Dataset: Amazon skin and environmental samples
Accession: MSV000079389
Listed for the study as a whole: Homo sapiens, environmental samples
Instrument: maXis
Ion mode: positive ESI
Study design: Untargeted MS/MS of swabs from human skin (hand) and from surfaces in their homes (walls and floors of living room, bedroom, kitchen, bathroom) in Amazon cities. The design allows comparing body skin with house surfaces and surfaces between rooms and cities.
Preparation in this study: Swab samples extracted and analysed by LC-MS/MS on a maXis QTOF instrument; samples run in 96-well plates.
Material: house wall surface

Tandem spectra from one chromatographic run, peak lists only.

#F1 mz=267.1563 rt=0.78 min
|mass|intensity|
|---:|---:|
|93.0728|14|
|98.9748|19|
|99.0421|16|
|107.0852|13|
|136.0630|31|
|139.0769|12|
|143.0316|14|
|171.1259|12|
|173.0375|15|
|177.0458|14|
|177.0961|13|
|187.1125|16|
|188.0518|15|
|192.0256|18|
|200.0021|15|
|202.0710|13|
|209.1144|21|
|221.0347|14|
|231.1405|13|
|241.0276|18|
|249.0757|12|
|267.1576|100|

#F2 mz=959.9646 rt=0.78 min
|mass|intensity|
|---:|---:|
|107.0482|53|
|175.1148|60|
|176.1186|47|
|213.0888|39|
|317.1384|40|
|351.1859|48|
|363.1784|41|
|419.4976|41|
|428.2769|36|
|446.8604|44|
|490.9867|41|
|513.2499|37|
|549.0413|61|
|556.0462|50|
|570.0989|39|
|648.9095|37|
|701.2235|45|
|721.4668|48|
|815.5415|42|
|956.8475|55|
|957.9978|70|
|959.9721|100|

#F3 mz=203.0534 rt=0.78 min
|mass|intensity|
|---:|---:|
|80.9468|23|
|90.0584|21|
|111.0820|19|
|122.1062|18|
|148.9863|20|
|153.9899|20|
|158.1173|21|
|163.0694|16|
|165.0282|16|
|165.9796|16|
|167.0673|16|
|169.0828|19|
|171.0011|20|
|174.0694|16|
|176.9639|17|
|177.0935|17|
|184.1493|18|
|185.0785|24|
|186.9548|16|
|187.0418|18|
|187.0774|15|
|203.0538|100|

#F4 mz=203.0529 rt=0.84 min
|mass|intensity|
|---:|---:|
|96.9599|30|
|113.0724|38|
|115.0347|27|
|123.0790|50|
|125.0990|28|
|128.9885|27|
|129.0563|33|
|131.0058|35|
|132.1049|30|
|143.1076|32|
|144.1058|34|
|147.0610|27|
|164.9924|26|
|168.9923|32|
|169.0724|30|
|179.9781|31|
|181.0171|32|
|182.0510|26|
|183.9820|25|
|185.1188|34|
|186.0765|26|
|203.0517|100|

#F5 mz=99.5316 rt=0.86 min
|mass|intensity|
|---:|---:|
|81.0308|100|

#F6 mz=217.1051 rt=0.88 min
|mass|intensity|
|---:|---:|
|81.0702|19|
|83.0511|19|
|116.9746|18|
|121.0999|21|
|130.0473|19|
|139.0416|20|
|141.0909|20|
|155.0673|33|
|155.1069|22|
|157.0788|18|
|160.0731|18|
|171.0660|21|
|172.0659|20|
|173.0818|19|
|179.0485|18|
|183.0996|35|
|186.0804|23|
|192.8418|21|
|194.0473|21|
|199.1001|18|
|200.1116|23|
|217.1038|100|

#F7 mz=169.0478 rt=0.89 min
|mass|intensity|
|---:|---:|
|77.0456|9|
|81.0684|10|
|97.0597|9|
|99.0460|8|
|106.0775|8|
|110.0681|11|
|111.0108|9|
|112.0921|9|
|116.9639|8|
|125.0965|17|
|126.9488|10|
|133.0365|10|
|133.1053|8|
|138.0659|8|
|139.0510|8|
|141.0565|22|
|151.0379|11|
|151.0772|10|
|151.1122|12|
|155.0500|10|
|161.9904|8|
|169.0475|100|

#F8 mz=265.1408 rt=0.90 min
|mass|intensity|
|---:|---:|
|90.0520|16|
|99.0420|19|
|99.0796|17|
|107.0845|27|
|111.1176|16|
|136.0712|24|
|141.0909|17|
|159.0285|21|
|161.0909|17|
|173.0976|16|
|187.1070|19|
|191.1120|23|
|192.0862|17|
|199.1040|17|
|205.1218|18|
|231.0891|17|
|234.0146|17|
|235.0771|19|
|244.1331|19|
|249.1508|19|
|249.1848|17|
|265.1418|100|

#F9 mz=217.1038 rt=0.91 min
|mass|intensity|
|---:|---:|
|97.0656|11|
|113.0582|14|
|113.1322|11|
|123.0813|11|
|125.9808|10|
|129.9803|9|
|130.0859|10|
|131.0195|11|
|133.0961|10|
|145.1075|10|
|158.0573|11|
|167.0545|10|
|168.0555|9|
|171.0609|11|
|183.1032|20|
|198.0808|9|
|199.0985|11|
|201.0324|10|
|201.9947|9|
|204.0796|10|
|206.0724|9|
|217.1057|100|

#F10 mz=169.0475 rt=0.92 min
|mass|intensity|
|---:|---:|
|93.0324|14|
|95.0843|15|
|109.0642|27|
|111.0819|18|
|112.0773|16|
|120.0803|13|
|121.1020|16|
|123.0790|14|
|123.1165|13|
|125.0586|13|
|128.0217|12|
|137.0329|14|
|141.0583|16|
|142.9839|13|
|146.0316|28|
|149.0177|15|
|151.0778|30|
|151.1121|17|
|152.0786|13|
|153.0938|17|
|155.1094|13|
|169.0457|100|

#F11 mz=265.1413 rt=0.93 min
|mass|intensity|
|---:|---:|
|101.0583|21|
|107.0872|21|
|127.0766|20|
|137.1004|20|
|143.0695|21|
|146.0645|19|
|147.1163|22|
|149.0541|19|
|155.1034|19|
|167.1074|22|
|190.0635|20|
|197.9968|25|
|199.0949|19|
|200.1032|20|
|201.1338|20|
|205.1306|37|
|209.1113|21|
|222.9785|19|
|242.9789|19|
|246.1001|19|
|249.1426|23|
|265.1414|100|

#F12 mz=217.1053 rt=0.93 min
|mass|intensity|
|---:|---:|
|95.0506|19|
|105.0704|12|
|115.0752|11|
|118.0737|13|
|125.0942|12|
|130.0745|10|
|135.0435|12|
|139.0744|10|
|141.0909|14|
|145.0619|12|
|148.0824|12|
|153.0994|15|
|156.0665|10|
|157.0946|12|
|194.0445|10|
|199.0360|11|
|199.0939|18|
|199.1370|16|
|200.0554|12|
|205.0434|13|
|205.0690|12|
|217.1053|100|

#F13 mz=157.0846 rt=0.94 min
|mass|intensity|
|---:|---:|
|83.0878|26|
|94.0727|19|
|95.0102|3|
|96.0497|19|
|97.0283|25|
|97.0674|46|
|99.0459|16|
|106.0733|15|
|110.0576|16|
|110.0743|16|
|111.0807|16|
|113.0581|16|
|113.9625|16|
|123.0393|16|
|139.0426|19|
|139.0752|42|
|140.9492|19|
|141.0920|52|
|146.0693|28|
|154.0495|27|
|155.0475|16|
|157.0845|100|

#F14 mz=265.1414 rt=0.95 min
|mass|intensity|
|---:|---:|
|101.0243|20|
|107.0522|17|
|111.0400|17|
|113.1321|15|
|119.1042|16|
|127.0473|17|
|143.1147|16|
|153.0570|16|
|183.1039|16|
|202.0709|18|
|205.9895|20|
|207.1067|19|
|213.9717|19|
|237.1022|19|
|238.0242|16|
|241.0590|16|
|244.1112|20|
|247.0865|15|
|247.1190|18|
|248.1282|19|
|249.1662|17|
|265.1416|100|

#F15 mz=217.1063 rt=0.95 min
|mass|intensity|
|---:|---:|
|97.0362|17|
|97.0616|14|
|125.0964|16|
|136.1129|16|
|137.0655|14|
|139.0486|15|
|147.0488|14|
|147.0778|16|
|155.0252|18|
|165.0868|16|
|173.0478|15|
|178.0470|21|
|181.0705|15|
|183.0974|35|
|185.0648|15|
|187.0715|17|
|199.0070|19|
|199.0995|15|
|200.1257|24|
|204.0652|14|
|211.1385|16|
|217.1054|100|

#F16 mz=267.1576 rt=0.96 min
|mass|intensity|
|---:|---:|
|95.0827|11|
|97.0637|11|
|98.9787|17|
|99.0440|11|
|136.0663|11|
|149.0202|10|
|165.0665|11|
|167.1066|17|
|172.0399|10|
|182.0725|11|
|184.0872|11|
|186.1064|10|
|187.0771|12|
|190.0718|10|
|206.0210|10|
|209.1169|11|
|222.1829|12|
|223.0460|10|
|233.1122|10|
|248.1785|12|
|249.1478|25|
|267.1568|100|

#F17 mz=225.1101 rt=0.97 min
|mass|intensity|
|---:|---:|
|113.0962|21|
|117.0563|19|
|127.0765|19|
|127.1124|21|
|137.0981|20|
|141.9599|23|
|149.0226|31|
|161.1279|23|
|165.0511|23|
|176.0473|26|
|178.0816|27|
|179.1018|21|
|180.1372|32|
|183.0126|19|
|183.1033|33|
|185.0676|22|
|195.0595|21|
|205.0492|20|
|207.0667|24|
|207.1359|39|
|209.1566|33|
|225.1115|100|

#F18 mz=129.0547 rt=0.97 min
|mass|intensity|
|---:|---:|
|83.0874|20|
|91.0360|33|
|101.0584|100|
|111.0426|93|
|111.1469|7|
|112.0858|24|
|112.1132|25|
|113.0434|23|
|117.8859|10|
|117.9096|10|
|117.9722|5|
|129.0510|78|

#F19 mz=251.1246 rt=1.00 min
|mass|intensity|
|---:|---:|
|86.0932|16|
|99.0460|24|
|99.0816|17|
|133.0892|17|
|137.0492|20|
|161.0666|19|
|162.1017|21|
|168.9767|17|
|171.0686|20|
|181.0438|16|
|183.1040|20|
|189.1301|17|
|191.1807|19|
|199.1033|19|
|201.0549|17|
|203.0726|18|
|207.1754|16|
|211.0910|25|
|217.1210|17|
|235.1350|18|
|249.1094|16|
|251.1286|100|

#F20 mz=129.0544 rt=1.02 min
|mass|intensity|
|---:|---:|
|82.0738|40|
|83.0837|50|
|91.0565|62|
|100.0714|29|
|101.0597|100|
|102.0098|46|
|102.0620|45|
|109.0463|29|
|110.9730|32|
|111.0441|67|
|111.0819|32|
|112.0436|42|
|113.9646|28|

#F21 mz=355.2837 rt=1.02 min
|mass|intensity|
|---:|---:|
|76.0402|23|
|95.0858|25|
|125.0941|21|
|131.0603|24|
|153.0955|20|
|157.0824|25|
|181.0850|22|
|183.0673|39|
|183.0967|23|
|183.1131|27|
|199.0583|21|
|211.0967|42|
|215.0636|28|
|222.0404|23|
|239.1237|22|
|241.1446|22|
|255.0780|21|
|303.1972|22|
|321.0799|24|
|331.1099|22|
|353.1180|20|
|355.2828|100|

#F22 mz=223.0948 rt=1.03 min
|mass|intensity|
|---:|---:|
|106.0508|14|
|109.0680|15|
|123.0789|11|
|125.0986|12|
|136.0525|16|
|142.9553|12|
|149.0189|13|
|156.9843|14|
|157.9747|13|
|183.0968|13|
|184.0142|12|
|187.0987|12|
|196.9882|12|
|197.0468|12|
|200.0733|12|
|201.0181|13|
|204.1021|12|
|205.0760|22|
|207.1387|16|
|211.0562|13|
|213.1002|14|
|223.0923|100|

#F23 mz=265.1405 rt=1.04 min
|mass|intensity|
|---:|---:|
|81.0689|15|
|95.0877|20|
|101.0943|14|
|113.1384|14|
|115.0922|14|
|149.0541|13|
|158.0372|13|
|173.0687|19|
|180.9982|14|
|184.1599|18|
|204.0283|15|
|213.1408|12|
|219.1704|14|
|220.1280|12|
|221.1201|14|
|223.0972|14|
|223.1349|14|
|236.0472|14|
|246.1311|12|
|249.1444|22|
|256.0219|13|
|265.1431|100|

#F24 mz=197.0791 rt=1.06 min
|mass|intensity|
|---:|---:|
|93.0689|27|
|109.1003|38|
|110.1056|23|
|111.0484|24|
|114.9728|24|
|122.0678|25|
|127.0411|26|
|127.0796|25|
|140.0420|23|
|153.9503|28|
|155.0648|25|
|157.0590|25|
|166.0640|29|
|178.1107|28|
|179.0405|26|
|179.0652|35|
|181.0625|26|
|181.0839|24|
|183.0125|22|
|187.0552|24|
|188.0871|23|
|197.0774|100|

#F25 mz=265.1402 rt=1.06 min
|mass|intensity|
|---:|---:|
|85.0266|12|
|90.0595|19|
|145.0404|12|
|153.0587|18|
|164.0769|11|
|167.1032|12|
|171.0842|13|
|175.0779|12|
|185.1081|13|
|189.0791|15|
|193.0544|15|
|197.0552|19|
|205.1168|12|
|207.1018|12|
|207.1397|12|
|210.0582|14|
|212.0452|11|
|228.1248|11|
|231.1361|12|
|247.1377|15|
|249.1439|12|
|265.1405|100|

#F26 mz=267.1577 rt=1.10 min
|mass|intensity|
|---:|---:|
|93.0709|6|
|99.0183|6|
|99.0480|7|
|111.1176|7|
|123.0784|8|
|128.9886|6|
|138.0636|7|
|148.0632|6|
|173.0798|7|
|194.0447|6|
|194.0779|9|
|195.1012|7|
|205.0521|6|
|205.1218|6|
|207.1381|6|
|222.1237|6|
|226.0220|7|
|233.1595|7|
|239.0368|6|
|249.1459|9|
|250.1178|6|
|267.1564|100|

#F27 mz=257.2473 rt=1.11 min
|mass|intensity|
|---:|---:|
|86.1043|25|
|89.0606|26|
|93.0728|26|
|97.1009|24|
|99.0500|31|
|124.0824|26|
|129.0563|25|
|133.0847|35|
|139.1120|34|
|141.0883|27|
|174.0746|28|
|181.1242|28|
|182.0591|28|
|185.0785|25|
|189.1111|31|
|193.0794|28|
|197.0805|27|
|197.1000|27|
|199.0614|26|
|237.1698|26|
|248.1128|28|
|257.2443|100|

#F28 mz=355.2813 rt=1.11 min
|mass|intensity|
|---:|---:|
|101.0584|13|
|114.0921|12|
|154.0837|13|
|157.0841|12|
|177.0432|12|
|182.8486|14|
|183.0656|14|
|184.1008|15|
|199.0642|13|
|199.0922|15|
|200.0443|18|
|209.0483|14|
|223.1025|13|
|227.0962|16|
|234.0785|13|
|239.0994|15|
|293.1773|13|
|295.0695|13|
|305.0385|13|
|330.0296|13|
|353.2659|12|
|355.2809|100|

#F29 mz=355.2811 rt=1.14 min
|mass|intensity|
|---:|---:|
|121.1006|11|
|154.1206|10|
|181.0438|11|
|183.0985|17|
|184.0629|12|
|195.0677|11|
|195.0941|15|
|197.0764|12|
|203.0244|13|
|209.0050|13|
|209.0759|11|
|211.1141|12|
|211.1488|11|
|225.1096|13|
|236.0717|10|
|255.0178|10|
|265.2553|11|
|270.1146|14|
|309.0537|13|
|331.0414|12|
|353.2937|11|
|355.2837|100|

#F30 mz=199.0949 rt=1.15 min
|mass|intensity|
|---:|---:|
|94.0669|36|
|95.0819|36|
|97.0832|52|
|99.0437|43|
|114.0962|45|
|116.9788|38|
|121.0648|39|
|123.0437|72|
|123.0816|39|
|125.0942|40|
|127.0798|51|
|139.0767|44|
|140.1031|37|
|141.0872|42|
|143.9864|43|
|144.9590|69|
|152.9701|37|
|163.0771|42|
|167.0440|42|
|170.9750|38|
|181.0854|92|
|199.0962|100|

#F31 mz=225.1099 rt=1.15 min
|mass|intensity|
|---:|---:|
|105.0724|16|
|109.1045|19|
|115.0431|19|
|119.0873|15|
|123.0878|17|
|127.1130|20|
|135.0817|20|
|156.0963|17|
|157.0017|21|
|165.1302|18|
|167.0697|18|
|176.0841|15|
|183.1389|18|
|189.0945|19|
|194.0694|18|
|207.1038|31|
|207.1390|72|
|209.0825|31|
|209.1199|21|
|209.1549|23|
|210.0553|21|
|225.1093|100|

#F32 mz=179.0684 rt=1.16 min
|mass|intensity|
|---:|---:|
|86.0379|24|
|98.0631|24|
|105.0724|21|
|128.0419|23|
|131.0558|23|
|132.0797|26|
|138.0611|30|
|139.1095|33|
|143.0729|23|
|146.0405|27|
|151.0215|28|
|151.1096|21|
|153.0488|22|
|156.0317|24|
|157.9872|23|
|159.0434|31|
|159.0811|23|
|160.0741|26|
|163.0619|24|
|167.0620|23|
|168.0708|24|
|179.0657|100|

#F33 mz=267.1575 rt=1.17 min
|mass|intensity|
|---:|---:|
|93.0689|7|
|97.1047|7|
|99.0453|13|
|99.1152|8|
|109.1024|7|
|127.0738|8|
|138.0915|8|
|140.0443|8|
|155.1019|9|
|163.1081|20|
|165.0076|8|
|166.0640|8|
|170.0794|8|
|185.1135|8|
|193.0562|7|
|202.1020|7|
|223.0964|8|
|231.1403|9|
|244.0243|7|
|251.1341|9|
|251.1614|7|
|267.1562|100|

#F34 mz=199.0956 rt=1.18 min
|mass|intensity|
|---:|---:|
|81.0684|15|
|93.0676|17|
|95.0276|14|
|95.0492|17|
|95.0839|16|
|99.0418|14|
|123.0878|18|
|127.0697|17|
|133.1030|16|
|135.0792|17|
|137.0306|17|
|140.0514|16|
|156.9818|18|
|162.0970|15|
|163.0753|30|
|167.0081|18|
|167.0441|17|
|180.1701|16|
|181.0886|28|
|181.1244|16|
|182.0563|16|
|199.0947|100|

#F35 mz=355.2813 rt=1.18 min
|mass|intensity|
|---:|---:|
|149.0177|21|
|156.0751|23|
|169.0487|24|
|175.1568|22|
|177.0166|22|
|181.0250|24|
|181.0823|23|
|182.0214|22|
|183.0616|40|
|183.0981|28|
|193.0442|27|
|197.0803|39|
|239.0930|22|
|240.0993|21|
|241.1404|21|
|245.0688|26|
|256.1047|23|
|285.0175|23|
|339.0577|22|
|339.2115|23|
|353.1877|31|
|355.2827|100|

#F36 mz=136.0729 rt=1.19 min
|mass|intensity|
|---:|---:|
|89.0605|25|
|91.0546|24|
|93.0670|28|
|109.0640|30|
|109.1045|27|
|124.0115|33|
|124.0624|14|
|136.0752|100|

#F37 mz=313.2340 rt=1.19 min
|mass|intensity|
|---:|---:|
|94.0766|34|
|122.0204|36|
|153.0858|33|
|157.0815|42|
|159.1196|34|
|167.0646|30|
|180.0880|61|
|181.0888|51|
|183.0313|32|
|184.0979|54|
|193.0571|32|
|207.1010|32|
|231.0527|35|
|233.0271|36|
|239.0961|37|
|248.1063|34|
|253.0719|35|
|271.0302|35|
|277.1353|42|
|282.0884|32|
|287.0450|36|
|313.2358|100|

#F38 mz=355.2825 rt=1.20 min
|mass|intensity|
|---:|---:|
|114.0920|18|
|127.0719|19|
|135.0480|18|
|169.0459|16|
|183.0993|47|
|187.0524|17|
|194.0860|16|
|195.0661|25|
|195.1048|31|
|207.0666|16|
|209.0796|16|
|211.0909|26|
|211.1111|18|
|225.1111|28|
|228.1007|18|
|263.0613|25|
|301.0789|19|
|309.6805|16|
|311.0288|18|
|314.0478|16|
|330.9508|20|
|355.2808|100|

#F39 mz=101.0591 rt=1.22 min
|mass|intensity|
|---:|---:|
|78.9028|16|
|79.0158|50|
|88.0233|100|
|97.0283|16|
|101.0600|40|

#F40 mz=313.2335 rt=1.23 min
|mass|intensity|
|---:|---:|
|91.0564|26|
|95.0848|26|
|114.0940|49|
|127.0741|27|
|141.0506|31|
|141.1261|25|
|147.0294|23|
|157.0838|34|
|162.0755|25|
|166.0587|25|
|169.0531|31|
|175.0935|24|
|180.0887|40|
|183.1003|61|
|187.0523|24|
|190.0442|23|
|222.0966|23|
|223.0783|23|
|254.1072|24|
|279.1443|27|
|293.2210|26|
|313.2347|100|

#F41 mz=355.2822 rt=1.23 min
|mass|intensity|
|---:|---:|
|113.0665|54|
|147.0800|49|
|150.0654|78|
|154.9830|54|
|155.0350|49|
|155.1068|64|
|157.0865|50|
|173.0660|54|
|175.0409|53|
|175.0672|50|
|177.0958|57|
|183.0635|99|
|183.0988|100|
|184.1058|50|
|195.1008|54|
|223.0919|55|
|223.1382|67|
|233.0997|56|
|248.1687|56|
|321.2365|54|
|331.2364|53|
|353.2704|73|

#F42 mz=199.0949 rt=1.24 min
|mass|intensity|
|---:|---:|
|95.0496|37|
|95.0857|40|
|99.0454|32|
|111.0777|21|
|122.0116|28|
|123.0458|25|
|139.0743|32|
|141.0530|24|
|141.0880|35|
|153.1250|32|
|158.9657|22|
|159.0710|31|
|160.0377|21|
|163.0763|45|
|181.0809|22|
|181.1266|34|
|182.1232|22|
|183.1025|35|
|186.0938|29|
|187.0605|21|
|191.0211|25|
|199.0969|100|

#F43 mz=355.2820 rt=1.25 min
|mass|intensity|
|---:|---:|
|95.0838|16|
|108.0500|15|
|110.0742|22|
|157.0824|15|
|169.0903|15|
|181.0849|15|
|183.0656|22|
|183.0994|41|
|188.0816|16|
|188.9140|16|
|201.0378|16|
|201.0857|20|
|207.0751|16|
|208.0948|18|
|209.0775|17|
|214.0182|15|
|237.2306|17|
|243.0376|16|
|275.0871|18|
|293.1394|18|
|353.0912|39|
|355.2810|100|

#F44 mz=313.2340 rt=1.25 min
|mass|intensity|
|---:|---:|
|102.0519|32|
|109.1003|34|
|112.0857|33|
|125.0985|38|
|143.1098|36|
|169.0517|37|
|180.0870|31|
|181.0892|61|
|181.1640|33|
|183.1062|47|
|187.0769|37|
|196.9993|34|
|197.0607|33|
|197.0830|31|
|221.1496|34|
|224.0028|32|
|225.0305|30|
|247.1036|37|
|250.0483|30|
|267.1948|39|
|276.1993|30|
|313.2335|100|

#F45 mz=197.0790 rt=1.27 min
|mass|intensity|
|---:|---:|
|83.0638|28|
|97.0669|31|
|99.0479|21|
|109.9617|28|
|114.0092|20|
|117.0713|21|
|118.0283|29|
|126.0476|23|
|133.0525|38|
|137.0218|23|
|151.0374|38|
|152.0642|25|
|155.0722|23|
|156.0988|23|
|163.0725|24|
|165.0689|23|
|170.9776|21|
|174.9674|22|
|179.0671|22|
|179.1123|25|
|181.0678|22|
|197.0802|100|

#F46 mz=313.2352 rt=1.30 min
|mass|intensity|
|---:|---:|
|109.1086|20|
|110.0680|19|
|141.0885|26|
|151.0730|19|
|167.0646|18|
|169.0489|31|
|174.1059|19|
|176.0841|20|
|183.0966|29|
|185.0188|19|
|208.0690|21|
|213.0625|20|
|223.1141|22|
|244.0950|19|
|248.0937|22|
|249.0968|24|
|251.1152|18|
|254.0820|18|
|254.1479|39|
|271.2527|21|
|277.1353|18|
|313.2337|100|

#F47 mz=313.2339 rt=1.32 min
|mass|intensity|
|---:|---:|
|91.0559|16|
|93.0689|13|
|112.0899|13|
|115.0965|14|
|127.1101|13|
|153.0499|13|
|158.0647|18|
|167.0287|14|
|169.0455|19|
|173.0923|14|
|180.0821|19|
|183.1098|13|
|187.1042|18|
|197.1585|13|
|209.1286|13|
|225.0873|23|
|255.0971|17|
|275.0872|16|
|279.0714|13|
|293.2124|18|
|294.2119|13|
|313.2368|100|

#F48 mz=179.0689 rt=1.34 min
|mass|intensity|
|---:|---:|
|114.0963|47|
|118.0672|64|
|119.0499|31|
|120.0237|34|
|129.0269|41|
|130.9648|38|
|131.0490|42|
|132.0774|33|
|133.0663|47|
|143.0719|29|
|143.1065|100|
|151.1145|24|
|153.0341|34|
|155.0623|46|
|157.0316|33|
|157.0740|38|
|161.0984|33|
|162.0511|30|
|163.0573|44|
|167.0055|38|
|177.0642|45|
|179.0688|89|

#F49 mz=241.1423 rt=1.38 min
|mass|intensity|
|---:|---:|
|97.0263|51|
|99.9641|53|
|116.0817|54|
|123.0748|53|
|127.0741|53|
|137.0910|53|
|143.1075|97|
|149.1035|67|
|151.0754|59|
|153.0581|57|
|155.1068|55|
|178.9260|63|
|181.0799|83|
|182.1233|63|
|183.1021|65|
|187.1150|65|
|192.0584|59|
|195.1093|66|
|196.0239|53|
|202.1075|60|
|225.1110|60|
|241.1404|100|

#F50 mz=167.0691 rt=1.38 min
|mass|intensity|
|---:|---:|
|84.9625|34|
|98.9529|17|
|107.0851|19|
|121.0626|17|
|122.9753|19|
|123.0811|21|
|125.0608|18|
|125.0875|18|
|126.9493|34|
|133.0318|20|
|137.0561|20|
|143.0552|27|
|144.9972|25|
|148.9715|22|
|149.0231|39|
|149.0577|27|
|150.0240|22|
|151.0338|17|
|153.0217|16|
|156.0516|25|
|157.0277|27|
|167.0699|100|

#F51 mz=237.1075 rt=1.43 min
|mass|intensity|
|---:|---:|
|81.0701|46|
|97.0636|49|
|118.0736|44|
|119.0803|44|
|123.1156|43|
|136.0780|54|
|139.1118|43|
|142.0037|46|
|150.0630|49|
|163.1131|50|
|166.0101|47|
|171.0139|43|
|179.0697|51|
|190.0798|49|
|191.0678|51|
|195.1051|59|
|203.0243|43|
|216.1231|43|
|218.1019|48|
|221.0325|55|
|232.0539|46|
|237.1080|100|

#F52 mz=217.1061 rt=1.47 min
|mass|intensity|
|---:|---:|
|97.0988|12|
|125.0993|15|
|128.9861|12|
|140.1172|15|
|151.0851|12|
|154.0884|13|
|155.0275|15|
|158.0812|14|
|163.1130|14|
|171.0658|13|
|181.1220|14|
|182.0642|17|
|183.1026|24|
|184.0492|13|
|186.1209|21|
|191.0595|13|
|194.1274|15|
|196.0600|13|
|199.1384|17|
|200.0984|13|
|207.0893|14|
|217.1048|100|

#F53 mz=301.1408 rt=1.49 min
|mass|intensity|
|---:|---:|
|111.0400|68|
|123.0723|59|
|129.1171|58|
|131.1058|59|
|137.0601|55|
|141.0939|66|
|153.0546|66|
|165.0816|53|
|181.0872|66|
|183.1015|100|
|197.0579|56|
|230.0896|65|
|231.0374|62|
|239.2405|58|
|241.0890|58|
|244.1080|59|
|246.1186|61|
|255.0303|57|
|259.0398|62|
|289.1943|55|
|299.1443|54|
|299.2362|62|

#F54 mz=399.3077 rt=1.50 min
|mass|intensity|
|---:|---:|
|101.0962|13|
|173.0137|13|
|181.0918|12|
|183.1010|20|
|194.0804|19|
|211.0937|14|
|213.1233|13|
|221.1171|21|
|235.1439|12|
|239.0975|17|
|239.1303|15|
|251.1168|22|
|253.0626|14|
|253.1073|14|
|254.1038|13|
|255.0811|13|
|255.1129|12|
|268.1283|12|
|299.1606|13|
|351.0700|12|
|371.2004|12|
|399.3116|100|

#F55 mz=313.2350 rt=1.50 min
|mass|intensity|
|---:|---:|
|91.0508|20|
|111.0421|24|
|150.0362|28|
|157.0805|26|
|169.0481|28|
|170.9983|24|
|172.1258|22|
|173.0634|20|
|181.0860|37|
|183.0617|43|
|183.0992|100|
|184.0924|31|
|205.0404|29|
|211.0916|21|
|232.0618|21|
|235.0738|21|
|236.1327|27|
|261.2233|23|
|266.1463|23|
|275.2058|35|
|294.2174|22|
|313.2344|74|

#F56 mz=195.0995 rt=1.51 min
|mass|intensity|
|---:|---:|
|83.0475|26|
|91.0546|34|
|108.0873|29|
|110.0305|32|
|132.0911|27|
|133.0983|33|
|134.1048|29|
|135.0804|23|
|149.1366|31|
|158.0447|23|
|161.0580|32|
|165.0689|35|
|167.0646|42|
|170.1078|34|
|176.1527|23|
|177.0547|34|
|177.0933|34|
|177.1247|24|
|178.0957|40|
|182.0723|31|
|185.0683|40|
|195.1012|100|

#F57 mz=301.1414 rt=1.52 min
|mass|intensity|
|---:|---:|
|139.0439|29|
|141.0601|31|
|152.9849|32|
|167.8982|36|
|170.0560|43|
|183.0393|30|
|183.0979|100|
|185.0825|38|
|202.0313|29|
|203.0300|33|
|203.1461|35|
|225.1469|47|
|229.0095|36|
|229.0806|36|
|229.9389|31|
|231.0496|32|
|243.0346|30|
|257.2480|33|
|266.2177|32|
|267.1592|39|
|285.1383|37|
|301.1370|92|

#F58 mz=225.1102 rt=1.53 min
|mass|intensity|
|---:|---:|
|85.0651|16|
|95.0880|16|
|103.0405|13|
|121.0998|14|
|123.0856|12|
|125.0964|12|
|136.0850|14|
|149.0954|12|
|151.1135|13|
|153.0980|19|
|161.1387|12|
|167.0658|22|
|174.1138|16|
|176.0499|11|
|185.0783|13|
|188.1062|13|
|190.1348|12|
|195.1399|12|
|207.1022|12|
|207.1374|24|
|209.1512|21|
|225.1083|100|

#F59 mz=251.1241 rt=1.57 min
|mass|intensity|
|---:|---:|
|120.0825|23|
|121.9743|25|
|140.9964|25|
|145.1058|23|
|157.1064|33|
|159.0594|29|
|169.0180|23|
|173.1341|25|
|175.9654|26|
|180.9983|25|
|184.9891|23|
|186.0722|30|
|186.1102|27|
|187.0226|27|
|205.0832|24|
|207.0686|30|
|207.1496|25|
|211.9960|23|
|216.0735|33|
|227.0391|33|
|229.9630|26|
|251.1273|100|

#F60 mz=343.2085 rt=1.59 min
|mass|intensity|
|---:|---:|
|81.0737|20|
|109.0629|13|
|130.1243|14|
|134.0495|16|
|149.0613|14|
|167.0697|14|
|181.0811|34|
|183.0996|100|
|184.1035|22|
|185.1040|20|
|212.0191|13|
|213.0741|15|
|215.1131|14|
|223.0965|16|
|225.1091|15|
|243.0934|17|
|269.1319|16|
|271.1643|17|
|301.0134|13|
|306.0702|15|
|325.0031|13|
|341.2606|24|

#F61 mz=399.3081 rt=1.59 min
|mass|intensity|
|---:|---:|
|121.0342|16|
|162.0510|14|
|173.0765|23|
|187.0225|14|
|199.0755|29|
|201.1224|15|
|203.0385|16|
|223.0893|26|
|223.1349|16|
|225.1088|45|
|227.0793|15|
|228.2238|15|
|237.1080|15|
|243.0128|15|
|260.9985|17|
|267.1516|14|
|293.1769|14|
|299.1641|18|
|327.9090|16|
|329.1882|15|
|355.1986|18|
|399.3073|100|

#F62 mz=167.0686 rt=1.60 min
|mass|intensity|
|---:|---:|
|83.0873|100|
|94.0669|54|
|95.0896|52|
|97.9922|41|
|98.9549|55|
|105.0765|57|
|107.0851|50|
|109.0660|59|
|111.0819|42|
|115.0261|67|
|125.9851|53|
|128.0194|51|
|130.9984|49|
|139.9855|49|
|146.0524|52|
|149.0629|66|
|149.9634|55|
|150.0216|51|
|150.0933|78|
|153.0660|62|
|162.0054|48|
|167.0714|98|

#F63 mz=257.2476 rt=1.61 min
|mass|intensity|
|---:|---:|
|123.0436|33|
|123.1142|33|
|139.1118|26|
|141.0577|25|
|141.0884|32|
|144.0675|31|
|161.9827|25|
|187.0035|24|
|187.0578|30|
|191.0898|32|
|194.1192|27|
|194.9899|24|
|205.0449|44|
|209.1227|28|
|213.0276|39|
|217.0770|29|
|224.0475|24|
|233.2182|31|
|235.1257|35|
|239.1514|29|
|245.0656|24|
|257.2447|100|
